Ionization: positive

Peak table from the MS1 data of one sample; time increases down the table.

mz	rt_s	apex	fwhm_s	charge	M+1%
124.957	599	5.1e0	4	-	-
139.023	599	3.0e0	6	-	-
254.921	599	3.0e0	5	-	-
114.975	599	1.0e1	4	-	-
111.521	600	2.1e1	8	-	-
101.063	600	4.7e0	3	-	-
282.905	600	4.1e0	3	-	-
460.278	600	1.5e1	3	-	-
185.992	600	4.1e0	4	-	-
101.510	600	3.0e0	4	-	-
139.991	601	3.2e1	7	-	-
115.969	601	2.1e1	9	-	-
113.013	602	1.6e1	10	-	-
110.980	602	4.1e0	5	-	-
102.036	603	7.1e0	6	-	-
149.952	603	7.1e0	5	-	-
318.309	604	7.1e0	7	-	-
351.258	604	5.4e0	5	-	-
143.958	605	1.5e1	5	-	-
165.988	606	9.1e0	4	-	-
130.011	606	7.1e0	5	-	-
176.974	606	6.1e0	5	-	-
158.008	607	1.6e1	7	-	-
111.988	607	1.8e1	10	-	-
156.970	607	1.1e1	3	-	-
144.988	607	6.1e0	5	-	-
149.033	607	4.1e0	6	-	-
121.097	608	6.1e0	4	-	-
295.234	608	6.1e0	2	-	-
160.992	608	3.0e0	3	-	-
143.962	608	2.7e1	5	-	-
337.241	608	2.6e1	7	-	-
137.967	609	6.1e0	4	-	-
138.979	610	8.1e0	4	-	-
102.038	610	5.6e0	3	-	-
139.991	610	2.9e1	7	-	-
695.424	610	2.8e1	4	-	-
515.304	610	1.5e1	3	-	-
128.957	611	4.5e1	7	-	-
243.888	611	9.1e0	3	-	-
661.379	611	7.1e0	6	-	-
101.505	611	5.1e0	5	-	-
298.263	611	4.1e0	4	-	-
101.013	611	4.1e0	4	-	-
141.957	612	3.1e1	4	-	-
184.983	612	2.3e1	4	-	-
135.114	612	1.5e1	4	-	-
126.956	612	6.1e0	3	-	-
366.150	612	2.7e1	4	-	-
781.322	612	4.1e0	4	-	-
101.074	613	1.1e1	4	-	-
102.099	613	4.1e0	4	-	-
731.306	613	3.3e1	4	-	-
368.153	613	2.2e1	5	-	-
341.281	613	5.1e0	4	-	-
367.153	614	4.5e1	7	-	-
677.384	614	1.9e1	4	-	-
568.221	614	8.1e0	4	-	-
705.328	614	7.1e0	4	-	-
110.522	614	6.1e0	4	-	-
114.022	614	3.0e0	6	-	-
699.366	614	3.9e1	8	-	-
366.156	614	3.2e1	3	-	-
415.216	614	2.4e1	6	-	-
729.294	614	4.1e0	5	-	-
660.377	615	1.9e1	5	-	-
297.246	615	1.2e1	5	-	-
515.315	615	9.1e0	3	-	-
153.127	615	6.1e0	3	-	-
659.359	616	4.5e1	4	-	-
158.006	616	1.8e1	5	-	-
382.260	616	8.1e0	2	-	-
143.038	616	6.1e0	4	-	-
731.289	616	3.2e1	4	1	35
139.988	616	2.9e1	6	-	-
113.015	616	1.3e1	5	-	-
101.015	616	7.1e0	3	-	-
110.020	617	3.5e1	50	-	-
318.299	617	3.0e0	8	-	-
154.990	617	2.8e1	5	-	-
346.300	617	2.6e1	6	-	-
182.955	617	1.1e1	6	-	-
187.961	617	4.1e0	8	-	-
112.087	617	3.0e0	4	-	-
128.031	618	4.1e0	4	-	-
111.523	619	2.1e1	8	-	-
731.300	619	2.1e1	3	-	-
112.518	619	1.4e1	11	-	-
102.038	619	4.5e0	3	-	-
478.278	620	7.1e0	4	-	-
101.070	620	7.1e0	3	-	-
144.984	620	6.2e0	6	-	-
335.259	621	2.6e1	3	-	-
213.153	621	3.0e0	3	-	-
121.096	621	3.0e0	7	-	-
115.968	621	2.6e1	13	-	-
191.182	621	1.1e1	6	-	-
156.968	621	6.1e0	3	-	-
184.989	622	2.7e1	8	-	-
515.319	622	9.1e0	4	-	-
126.965	622	8.1e0	4	-	-
391.332	622	5.1e0	3	-	-
187.961	622	4.1e0	8	-	-
121.096	623	3.0e0	7	-	-
165.986	623	1.0e1	3	-	-
145.974	623	5.0e0	4	-	-
141.000	624	1.6e1	5	-	-
262.231	624	7.1e0	4	-	-
128.955	625	4.6e1	7	-	-
390.324	625	2.4e1	5	-	-
181.120	625	6.1e0	4	-	-
701.321	625	6.1e0	4	-	-
287.125	625	4.1e0	4	-	-
130.970	626	4.0e1	29	-	-
261.225	626	3.6e1	7	-	-
700.363	626	2.3e1	5	-	-
169.978	626	1.7e1	7	-	-
368.654	626	1.7e1	3	-	-
367.148	627	4.6e1	3	-	-
516.329	627	7.1e0	7	-	-
830.205	627	3.0e0	6	-	-
101.074	627	1.3e1	10	-	-
779.316	627	7.1e0	3	-	-
704.310	628	1.1e1	5	-	-
135.117	628	8.1e0	4	-	-
309.213	628	6.1e0	6	-	-
143.965	628	1.9e1	4	-	-
702.382	628	6.1e0	7	-	-
366.148	629	3.2e1	8	-	-
701.338	629	1.6e1	5	-	-
732.310	629	1.5e1	7	-	-
781.323	629	4.2e0	2	-	-
695.409	630	3.6e1	6	1	30
110.021	630	3.2e1	9	-	-
158.006	630	1.6e1	6	-	-
706.355	630	1.0e1	6	-	-
521.273	630	1.0e1	4	-	-
112.957	630	7.2e0	3	-	-
368.147	631	3.5e1	4	-	-
236.944	631	5.1e0	3	-	-
146.987	631	5.1e0	4	-	-
176.972	632	7.1e0	4	-	-
137.967	632	6.1e0	5	-	-
366.645	632	5.1e0	4	-	-
515.337	632	1.5e1	5	-	-
100.012	632	1.0e1	12	-	-
143.960	633	3.3e1	4	-	-
158.003	633	1.2e1	4	-	-
130.012	633	9.1e0	5	-	-
223.987	633	8.8e0	4	-	-
313.913	633	5.1e0	6	-	-
126.963	634	8.1e0	6	-	-
101.509	634	6.1e0	9	-	-
113.511	634	3.0e0	3	-	-
367.653	634	1.3e1	7	-	-
182.981	635	2.6e1	8	-	-
261.228	635	1.5e1	3	-	-
258.891	635	1.4e1	3	-	-
199.185	635	4.1e0	4	-	-
128.955	635	3.8e1	5	-	-
169.981	635	1.3e1	13	-	-
493.293	636	5.1e0	4	-	-
699.368	636	3.4e1	10	-	-
139.993	637	3.5e1	8	-	-
540.311	637	4.1e0	4	-	-
127.962	637	4.1e0	4	-	-
492.271	637	1.9e1	4	-	-
731.292	638	2.3e1	7	1	30
223.988	638	1.0e1	3	-	-
116.973	638	5.7e0	8	-	-
143.967	639	2.1e1	4	-	-
101.509	639	5.1e0	3	-	-
741.269	639	3.0e0	3	-	-
367.639	639	6.1e0	5	-	-
146.987	639	4.1e0	4	-	-
112.958	640	1.4e1	10	-	-
184.983	640	3.0e1	4	-	-
154.997	640	1.7e1	5	-	-
243.889	640	9.1e0	8	-	-
140.997	641	2.5e1	7	-	-
115.969	641	2.0e1	7	-	-
139.989	642	3.1e1	11	-	-
113.016	643	1.5e1	21	-	-
695.419	643	1.3e1	4	-	-
112.968	643	1.1e1	4	-	-
368.146	643	8.1e0	7	-	-
143.959	643	2.2e1	10	-	-
117.966	643	1.3e1	4	-	-
176.976	643	6.1e0	4	-	-
110.020	644	4.3e1	14	-	-
165.985	644	1.2e1	6	-	-
182.956	644	1.0e1	4	-	-
228.189	644	6.1e0	5	-	-
101.015	644	5.3e0	6	-	-
154.990	645	2.7e1	4	-	-
141.001	645	2.6e1	3	-	-
367.150	646	1.9e1	7	-	-
367.660	646	7.1e0	3	-	-
477.289	646	1.3e1	5	-	-
569.237	646	7.1e0	6	-	-
146.980	646	4.9e0	6	-	-
159.968	647	1.6e1	11	-	-
111.986	647	1.4e1	8	-	-
595.263	647	7.1e0	4	-	-
158.007	647	1.4e1	4	-	-
241.895	648	2.8e1	6	-	-
111.521	648	2.6e1	22	-	-
149.956	648	9.1e0	3	-	-
102.085	648	4.1e0	6	-	-
128.954	649	3.8e1	20	-	-
278.227	649	2.1e1	4	-	-
258.893	650	1.6e1	4	-	-
242.893	650	9.1e0	4	-	-
577.276	651	1.3e1	6	-	-
102.129	651	5.1e0	7	-	-
102.034	651	5.1e0	7	-	-
101.506	653	5.9e0	9	-	-
127.968	653	4.1e0	4	-	-
184.988	653	3.2e1	9	-	-
113.017	653	1.7e1	11	-	-
142.969	653	8.1e0	4	-	-
165.989	654	1.4e1	6	-	-
101.012	654	6.1e0	5	-	-
182.192	655	4.1e0	7	-	-
140.959	655	1.2e1	3	-	-
117.935	655	5.1e0	4	-	-
145.957	656	1.2e1	4	-	-
102.039	656	6.1e0	4	-	-
112.519	658	1.5e1	16	-	-
430.893	658	4.1e0	3	-	-
469.140	659	5.1e0	5	-	-
147.970	660	7.4e0	4	-	-
101.510	660	7.1e0	6	-	-
110.525	660	6.1e0	3	-	-
195.995	660	3.0e0	5	-	-
110.021	661	4.2e1	10	-	-
182.982	661	2.8e1	6	-	-
169.976	661	1.7e1	3	-	-
165.996	661	1.2e1	5	-	-
487.256	661	2.5e1	7	-	-
334.255	662	2.8e1	8	-	-
101.080	662	7.2e0	4	-	-
278.226	662	1.8e1	5	-	-
100.015	662	1.3e1	7	-	-
140.954	662	1.2e1	6	-	-
196.005	662	3.0e0	3	-	-
505.263	663	3.6e1	15	-	-
143.962	663	3.3e1	9	-	-
171.995	663	1.3e1	6	-	-
241.891	663	3.2e1	5	-	-
145.959	663	1.4e1	10	-	-
126.960	663	8.1e0	3	-	-
109.519	663	6.1e0	5	-	-
351.156	663	4.1e0	4	-	-
102.036	663	3.0e0	6	-	-
124.962	664	6.1e0	6	-	-
115.966	664	2.4e1	30	-	-
130.970	665	3.9e1	23	-	-
223.992	665	1.0e1	4	-	-
108.959	665	4.1e0	2	-	-
139.989	665	3.5e1	3	-	-
479.305	665	2.9e1	6	-	-
111.519	665	2.2e1	4	-	-
337.268	665	1.2e1	5	-	-
142.961	665	5.1e0	3	-	-
475.128	665	3.0e0	5	-	-
241.885	666	2.4e1	7	-	-
561.276	666	1.2e1	5	-	-
101.015	666	5.1e0	3	-	-
302.998	666	4.1e0	4	-	-
522.345	668	2.5e1	4	-	-
140.990	668	1.3e1	4	-	-
171.994	668	6.1e0	6	-	-
304.963	668	3.0e0	5	-	-
479.296	668	4.3e1	3	-	-
147.977	668	3.0e0	3	-	-
475.128	669	3.0e0	5	-	-
140.962	669	1.1e1	7	-	-
158.003	669	8.1e0	3	-	-
101.510	669	7.1e0	2	-	-
412.216	670	1.0e1	5	-	-
551.221	670	3.0e0	5	-	-
479.307	671	2.9e1	4	-	-
241.891	671	2.0e1	6	-	-
633.211	671	1.9e1	5	-	-
165.986	671	1.3e1	6	-	-
176.976	671	4.1e0	4	-	-
154.989	671	2.5e1	6	-	-
184.987	672	3.9e1	8	-	-
159.969	672	1.3e1	4	-	-
596.306	672	9.1e0	4	-	-
101.510	672	7.1e0	4	-	-
143.961	673	2.4e1	8	-	-
178.995	673	4.1e0	4	-	-
580.279	673	1.9e1	3	-	-
579.298	674	4.6e1	3	-	-
637.210	674	1.2e1	3	-	-
154.998	675	2.0e1	4	-	-
111.986	675	1.1e1	4	-	-
102.030	675	6.1e0	3	-	-
145.935	676	1.2e1	5	-	-
126.964	676	5.1e0	6	-	-
261.223	677	1.0e1	4	-	-
469.241	677	3.2e1	4	-	-
101.069	677	1.1e1	4	-	-
337.278	678	1.8e1	4	-	-
336.282	678	1.1e1	5	-	-
101.504	678	6.1e0	5	-	-
282.909	678	5.1e0	5	-	-
480.286	679	9.6e0	5	-	-
634.188	679	7.1e0	4	-	-
579.282	680	4.5e1	4	-	-
140.958	680	1.1e1	4	-	-
507.270	680	2.4e1	4	-	-
580.270	680	1.3e1	3	-	-
109.520	680	5.1e0	10	-	-
223.992	681	1.3e1	5	-	-
110.518	681	9.1e0	6	-	-
302.982	681	6.1e0	6	-	-
482.321	681	1.3e1	7	-	-
154.990	682	2.3e1	3	-	-
113.018	682	1.7e1	10	-	-
142.991	682	1.3e1	5	-	-
337.187	682	6.1e0	4	-	-
110.525	682	6.1e0	5	-	-
159.961	682	1.1e1	6	-	-
617.253	682	5.1e0	3	-	-
128.956	683	3.4e1	10	-	-
333.250	683	2.5e1	5	-	-
635.216	683	1.9e1	3	-	-
460.287	683	9.1e0	4	-	-
184.988	683	3.8e1	4	-	-
130.971	684	3.0e1	12	-	-
158.005	684	1.4e1	5	-	-
183.975	684	7.1e0	5	-	-
101.073	684	1.3e1	5	-	-
101.509	684	8.1e0	5	-	-
117.934	684	6.1e0	2	-	-
535.217	684	4.1e0	8	-	-
241.888	685	2.2e1	4	-	-
112.519	685	2.0e1	25	-	-
100.510	685	3.4e1	77	-	-
117.968	685	9.2e0	5	-	-
632.205	686	1.8e1	4	-	-
288.635	686	1.1e1	5	-	-
229.046	686	8.1e0	6	-	-
115.969	687	2.7e1	3	-	-
497.302	688	1.7e1	5	-	-
138.983	688	6.1e0	6	-	-
102.031	688	5.1e0	6	-	-
634.198	689	4.2e0	4	-	-
354.282	689	2.5e1	5	-	-
498.321	689	7.1e0	5	-	-
126.970	689	6.1e0	6	-	-
130.013	689	5.2e0	3	-	-
263.251	689	3.0e0	5	-	-
163.989	690	7.0e0	3	-	-
184.990	690	4.1e1	5	-	-
537.309	690	3.0e1	7	-	-
154.984	690	2.1e1	4	-	-
333.243	690	1.9e1	3	-	-
574.261	690	6.1e0	4	-	-
568.236	691	1.6e1	9	-	-
309.205	691	6.2e0	6	-	-
262.234	691	5.1e0	4	-	-
243.888	691	1.2e1	4	-	-
580.317	691	1.0e1	5	-	-
130.969	692	2.9e1	3	-	-
597.311	692	1.9e1	8	-	-
117.960	692	1.0e1	4	-	-
610.245	692	4.9e0	3	-	-
111.522	693	3.0e1	22	-	-
469.243	693	1.9e1	6	-	-
165.990	693	1.5e1	3	-	-
140.997	693	1.7e1	6	-	-
169.981	693	1.3e1	5	-	-
101.013	693	6.1e0	4	-	-
333.250	694	2.4e1	7	-	-
288.631	694	7.1e0	3	-	-
127.972	694	3.0e0	4	-	-
186.959	694	4.6e1	7	-	-
112.964	695	1.1e1	5	-	-
102.131	695	7.0e0	10	-	-
171.996	695	5.1e0	5	-	-
139.991	696	4.6e1	30	-	-
128.952	696	2.3e1	7	-	-
100.012	696	1.6e1	12	-	-
113.016	696	1.5e1	9	-	-
313.916	696	6.1e0	7	-	-
471.241	696	5.1e0	3	-	-
561.224	697	8.1e0	4	-	-
279.233	698	1.7e1	5	1	29
241.889	698	2.1e1	5	-	-
507.269	698	1.4e1	3	-	-
157.997	698	1.1e1	3	-	-
488.251	698	1.0e1	4	-	-
145.929	698	8.1e0	2	-	-
110.525	698	7.1e0	6	-	-
480.291	699	8.1e0	3	-	-
335.270	700	4.0e1	5	-	-
